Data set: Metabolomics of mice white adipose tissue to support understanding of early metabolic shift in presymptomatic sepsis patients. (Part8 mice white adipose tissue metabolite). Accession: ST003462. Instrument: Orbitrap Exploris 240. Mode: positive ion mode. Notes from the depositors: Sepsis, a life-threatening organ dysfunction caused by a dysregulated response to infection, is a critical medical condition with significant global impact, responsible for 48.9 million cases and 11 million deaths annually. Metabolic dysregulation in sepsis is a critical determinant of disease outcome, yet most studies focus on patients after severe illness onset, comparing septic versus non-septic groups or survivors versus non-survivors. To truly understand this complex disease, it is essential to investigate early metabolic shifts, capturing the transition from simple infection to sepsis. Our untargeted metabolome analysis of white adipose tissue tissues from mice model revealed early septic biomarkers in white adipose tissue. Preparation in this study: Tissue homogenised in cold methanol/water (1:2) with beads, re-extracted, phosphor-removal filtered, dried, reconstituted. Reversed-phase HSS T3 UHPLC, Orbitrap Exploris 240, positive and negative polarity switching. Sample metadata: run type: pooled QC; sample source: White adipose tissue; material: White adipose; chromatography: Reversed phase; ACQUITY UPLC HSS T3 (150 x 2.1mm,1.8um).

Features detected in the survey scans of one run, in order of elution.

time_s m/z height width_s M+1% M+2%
434 181.122 1.4e5 17 - -
435 127.015 5.2e5 3 - -
435 98.984 3.1e5 3 - -
435 127.112 8.6e4 6 - -
435 336.165 4.0e5 3 - -
435 731.458 2.2e5 4 - -
435 793.082 1.8e5 4 - -
435 295.211 9.1e4 3 - -
436 88.022 9.3e5 3 - -
436 613.429 8.2e5 3 - -
436 179.107 8.1e5 5 - -
436 189.037 6.6e5 3 - -
436 179.961 5.9e5 2 - -
436 792.973 4.3e5 3 - -
436 753.474 3.1e5 3 - -
436 149.045 2.6e5 3 - -
436 167.055 2.5e5 3 - -
436 193.122 1.9e5 3 - -
436 199.169 1.5e5 10 - -
436 792.713 1.2e5 4 - -
437 203.128 7.3e5 3 - -
437 151.112 6.7e5 4 - -
437 189.112 6.3e5 3 - -
437 171.102 5.6e5 3 - -
437 651.872 5.5e5 3 - -
437 133.101 4.6e5 3 - -
437 202.144 4.4e5 3 - -
437 223.130 4.1e5 4 - -
437 93.070 3.7e5 3 - -
437 142.123 2.7e5 3 - -
437 125.096 2.1e5 7 - -
437 308.900 1.3e5 15 - -
437 227.022 7.4e5 3 - -
437 226.042 4.5e5 3 - -
437 149.060 4.4e5 3 - -
437 123.117 4.0e5 12 - -
437 239.059 3.4e5 3 - -
438 671.391 8.8e5 3 - -
438 227.091 5.2e5 3 - -
438 671.140 4.3e5 3 - -
439 671.641 6.2e5 3 - -
439 792.157 2.3e5 5 - -
439 185.115 6.4e5 3 - -
439 195.099 6.4e5 4 - -
439 83.086 5.0e5 5 - -
439 109.101 4.3e5 7 - -
439 173.117 3.9e5 6 - -
439 837.146 3.2e5 4 - -
439 154.123 3.0e5 3 - -
439 187.133 2.3e5 3 - -
439 137.096 2.2e5 5 - -
439 158.027 1.8e5 29 - -
440 809.794 5.5e5 3 - -
441 129.091 7.7e5 3 - -
441 640.396 1.9e5 7 - -
441 153.091 1.9e5 25 - -
443 177.127 9.4e5 3 - -
443 186.149 5.9e5 5 - -
443 201.149 5.7e5 3 - -
443 165.127 5.6e5 3 - -
443 341.244 4.0e5 3 - -
443 85.065 3.8e5 3 - -
444 243.088 8.9e5 3 - -
444 265.035 8.8e5 3 - -
444 227.022 5.7e5 5 - -
444 597.946 5.6e5 3 - -
444 265.070 5.5e5 3 - -
444 113.096 4.6e5 5 - -
444 226.042 3.5e5 5 - -
444 111.092 2.0e5 42 - -
445 747.431 5.1e5 3 - -
445 746.682 4.2e5 3 135 -
445 828.225 3.9e5 3 - -
445 796.372 3.6e5 4 - -
446 355.137 9.0e5 3 - -
446 683.138 8.2e5 3 - -
446 796.450 7.8e5 3 - -
446 767.027 6.2e5 4 - -
446 762.076 4.5e5 3 - -
446 796.605 4.3e5 3 - -
446 928.291 3.0e5 4 - -
446 382.837 1.9e5 13 - -
447 739.703 4.1e5 4 - -
447 842.647 3.7e5 7 - -
447 219.138 3.2e5 5 - -
447 651.954 7.2e5 3 - -
447 652.355 6.8e5 3 - -
447 814.941 6.8e5 3 - -
447 774.243 2.7e5 5 - -
449 255.157 5.8e5 3 - -
449 646.362 4.9e5 3 - -
449 74.060 1.8e5 17 - -
450 167.107 4.0e5 31 - -
450 963.543 3.0e5 3 - -
451 293.196 4.8e5 5 - -
453 88.021 4.7e5 3 - -
453 249.112 3.8e5 3 - -
453 211.133 2.2e5 19 - -
454 141.000 6.4e5 3 - -
455 197.151 8.2e5 3 - -
